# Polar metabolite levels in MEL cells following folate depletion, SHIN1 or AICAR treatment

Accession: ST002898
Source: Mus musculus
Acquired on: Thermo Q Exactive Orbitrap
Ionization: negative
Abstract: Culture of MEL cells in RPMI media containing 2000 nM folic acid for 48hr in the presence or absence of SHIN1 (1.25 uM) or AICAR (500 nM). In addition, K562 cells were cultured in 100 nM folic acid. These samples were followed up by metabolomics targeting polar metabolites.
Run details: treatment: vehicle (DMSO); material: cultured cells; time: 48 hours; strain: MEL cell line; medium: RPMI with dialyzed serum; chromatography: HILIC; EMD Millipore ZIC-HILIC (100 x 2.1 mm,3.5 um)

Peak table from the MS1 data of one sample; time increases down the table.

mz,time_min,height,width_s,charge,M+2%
437.005,11.08,9.1e5,14,1,-
452.982,11.08,7.5e5,14,-,-
285.049,11.08,5.7e5,16,-,-
379.032,11.08,5.5e5,27,-,-
307.047,11.08,5.2e5,32,-,-
517.473,11.08,4.4e5,9,2,-
78.959,11.08,4.4e5,9,-,-
392.903,11.08,4.0e5,14,-,-
189.004,11.08,1.7e5,21,-,-
228.983,11.12,6.8e5,21,-,-
86.001,11.12,5.2e5,21,-,-
105.757,11.12,3.0e5,34,-,-
74.001,11.12,2.3e5,16,-,-
207.094,11.12,2.2e5,9,-,-
713.505,11.12,2.1e5,27,-,-
516.972,11.14,8.0e5,9,1,-
103.003,11.16,9.3e5,23,-,-
145.014,11.16,8.1e5,27,-,-
374.036,11.16,8.0e5,14,-,-
545.967,11.16,4.6e5,14,-,-
244.961,11.16,3.8e5,18,-,-
88.040,11.16,1.7e5,30,-,-
282.019,11.20,6.1e5,11,-,-
74.025,11.20,3.6e5,14,-,-
102.019,11.20,2.6e5,9,-,-
135.072,11.23,6.6e5,11,-,-
289.115,11.23,6.1e5,11,-,-
279.052,11.23,5.5e5,43,-,-
402.994,11.23,4.8e5,16,-,-
364.082,11.23,3.8e5,9,-,-
306.046,11.23,3.3e5,11,-,-
100.985,11.23,2.6e5,14,-,-
423.255,11.23,1.2e5,11,-,-
350.041,11.27,5.9e5,41,-,-
135.041,11.27,4.3e5,25,-,-
175.036,11.27,4.1e5,11,-,-
334.041,11.27,3.8e5,11,-,-
114.019,11.27,3.7e5,16,-,-
103.051,11.27,3.4e5,14,-,-
161.026,11.27,3.1e5,41,-,-
319.043,11.27,3.0e5,11,-,-
146.046,11.27,2.7e5,11,-,-
96.977,11.27,2.7e5,30,-,-
321.027,11.27,2.6e5,16,-,-
306.076,11.27,2.0e5,41,-,-
338.072,11.27,1.9e5,14,-,-
164.056,11.27,1.9e5,9,-,-
507.102,11.27,1.7e5,16,1,-
351.025,11.27,1.3e5,11,-,-
165.019,11.31,2.8e5,379,-,-
114.056,11.31,2.2e5,95,-,-
131.035,11.31,1.2e5,18,-,-
98.024,11.31,1.1e5,21,-,-
157.011,11.35,7.8e5,48,-,-
467.044,11.35,3.7e5,11,-,-
742.069,11.35,2.7e5,11,-,-
118.022,11.35,1.1e5,9,-,-
281.248,11.35,7.8e4,11,-,-
207.004,11.39,2.4e5,11,-,-
633.103,11.39,1.5e5,9,-,-
110.024,11.39,9.1e4,122,-,-
310.988,11.42,6.0e5,37,-,-
426.031,11.42,4.4e5,14,-,-
113.024,11.42,4.1e5,53,-,-
352.041,11.42,3.0e5,32,-,-
71.014,11.42,2.8e5,21,-,-
373.100,11.42,2.5e5,14,-,-
349.054,11.42,2.0e5,18,-,-
400.993,11.42,1.8e5,11,-,-
154.998,11.42,1.8e5,16,-,-
309.991,11.42,1.7e5,16,-,-
255.232,11.42,1.4e5,178,-,-
243.014,11.42,1.4e5,14,-,-
125.035,11.42,1.4e5,128,-,-
121.029,11.42,1.4e5,355,-,-
655.085,11.42,1.3e5,9,-,-
422.789,11.42,1.1e5,11,-,-
121.040,11.42,1.1e5,55,-,-
365.033,11.46,2.2e5,25,-,-
206.030,11.46,2.1e5,21,-,-
304.030,11.46,9.4e4,11,-,-
118.993,11.46,9.1e4,9,-,-
421.007,11.46,7.4e4,9,-,-
98.967,11.46,6.4e4,11,-,-
368.976,11.50,4.4e5,14,-,-
166.054,11.50,2.1e5,18,-,-
667.024,11.50,2.0e5,16,-,-
74.025,11.50,1.9e5,18,-,-
142.051,11.50,1.1e5,53,-,-
500.998,11.50,9.7e4,8,-,-
146.009,11.50,9.6e4,14,-,-
244.970,11.50,9.3e4,11,-,-
402.011,11.54,1.8e5,21,-,-
140.980,11.54,1.1e5,11,-,-
235.045,11.54,1.1e5,18,-,-
219.031,11.54,7.9e4,11,-,-
100.040,11.54,6.7e4,25,-,-
101.005,11.54,6.6e4,14,-,-
263.021,11.58,7.6e5,16,-,-
135.025,11.58,7.1e5,9,-,-
245.993,11.58,4.8e5,11,-,-
458.999,11.58,3.0e5,48,-,-
262.025,11.58,2.8e5,14,-,-
170.009,11.58,2.4e5,18,-,-
119.003,11.58,2.1e5,9,-,-
149.009,11.58,2.0e5,21,-,-
135.071,11.58,2.0e5,9,-,-
280.960,11.58,1.6e5,11,-,-
178.982,11.58,8.1e4,9,-,-
445.004,11.58,6.1e4,11,-,-
535.083,11.61,5.0e5,16,2,-
371.538,11.61,1.8e5,11,-,-
435.082,11.61,1.6e5,9,-,-
744.085,11.61,1.2e5,11,-,-
135.047,11.61,1.1e5,21,-,-
135.016,11.61,8.3e4,14,-,-
135.020,11.61,7.7e4,11,-,-
689.006,11.61,7.1e4,11,-,-
353.042,11.61,6.5e4,9,-,-
239.003,11.65,3.8e5,34,-,-
359.073,11.65,2.7e5,14,-,-
219.014,11.65,1.3e5,18,-,-
135.043,11.65,1.0e5,9,-,-
364.052,11.65,7.8e4,16,-,-
299.052,11.65,6.7e4,16,-,-
395.027,11.69,4.3e5,16,-,-
164.056,11.69,3.0e5,30,-,-
135.037,11.69,1.8e5,9,-,-
452.048,11.69,1.8e5,12,-,-
321.054,11.69,1.6e5,14,-,-
394.031,11.69,1.3e5,14,-,-
258.061,11.69,8.8e4,16,-,-
544.078,11.69,7.3e4,9,-,-
316.981,11.69,7.0e4,9,-,-
103.999,11.69,6.5e4,18,-,-
330.046,11.73,8.9e5,16,1,-
168.981,11.73,7.8e5,12,-,-
552.064,11.73,3.9e5,14,-,-
643.118,11.73,2.0e5,12,-,-
365.016,11.73,1.9e5,18,-,-
388.965,11.73,1.6e5,18,-,-
183.004,11.73,1.5e5,14,-,-
174.988,11.73,1.5e5,12,-,-
407.027,11.73,1.2e5,14,-,-
379.063,11.73,1.2e5,14,-,-
404.028,11.73,1.0e5,14,-,-
286.056,11.73,9.4e4,16,-,-
551.067,11.73,7.5e4,14,-,-
213.999,11.73,6.9e4,16,-,-
306.939,11.73,6.6e4,14,-,-
206.988,11.73,6.5e4,9,-,-
425.038,11.77,5.0e5,9,1,-
267.035,11.77,4.5e5,16,1,-
144.030,11.77,3.8e5,14,-,-
378.012,11.77,3.7e5,12,-,-
374.997,11.77,3.1e5,12,-,-
348.057,11.77,3.0e5,14,-,-
297.036,11.77,3.0e5,14,-,-
316.031,11.77,2.4e5,18,-,-
205.035,11.77,1.6e5,14,-,-
179.019,11.77,1.4e5,37,-,-
123.056,11.77,1.4e5,14,-,-
187.024,11.77,1.4e5,18,-,-
424.041,11.77,1.3e5,9,-,-
377.016,11.77,1.3e5,18,-,-
288.083,11.77,1.3e5,18,-,-
128.983,11.77,1.1e5,23,-,-
332.062,11.77,1.1e5,21,-,-
185.020,11.77,9.3e4,30,-,-
170.993,11.77,8.2e4,12,-,-
412.037,11.77,7.8e4,12,-,-
288.072,11.77,7.5e4,23,-,-
221.030,11.77,7.3e4,14,-,-
98.966,11.77,6.4e4,32,-,-
337.041,11.81,8.4e5,14,1,-
390.981,11.81,5.6e5,12,1,-
312.007,11.81,4.6e5,23,-,-
188.020,11.81,4.2e5,16,-,-
174.004,11.81,3.5e5,12,-,-
279.035,11.81,3.4e5,14,-,-
147.030,11.81,2.6e5,67,-,-
142.014,11.81,2.4e5,18,-,-
303.999,11.81,2.4e5,14,-,-
275.051,11.81,2.2e5,14,-,-
132.030,11.81,1.9e5,16,-,-
126.019,11.81,1.9e5,14,-,-
96.977,11.81,1.8e5,39,-,-
102.019,11.81,1.4e5,18,-,-
389.985,11.81,1.3e5,12,-,-
243.472,11.81,1.3e5,14,-,-
141.067,11.81,9.5e4,16,-,-
282.993,11.81,9.4e4,16,-,-
159.077,11.81,8.8e4,9,-,-
111.056,11.81,7.7e4,18,-,-
247.006,11.81,7.5e4,9,-,-
292.067,11.81,6.8e4,23,-,-
130.014,11.81,6.6e4,21,-,-
72.993,11.85,5.8e5,14,-,-
465.982,11.85,2.1e5,14,-,-
100.988,11.85,1.3e5,18,-,-
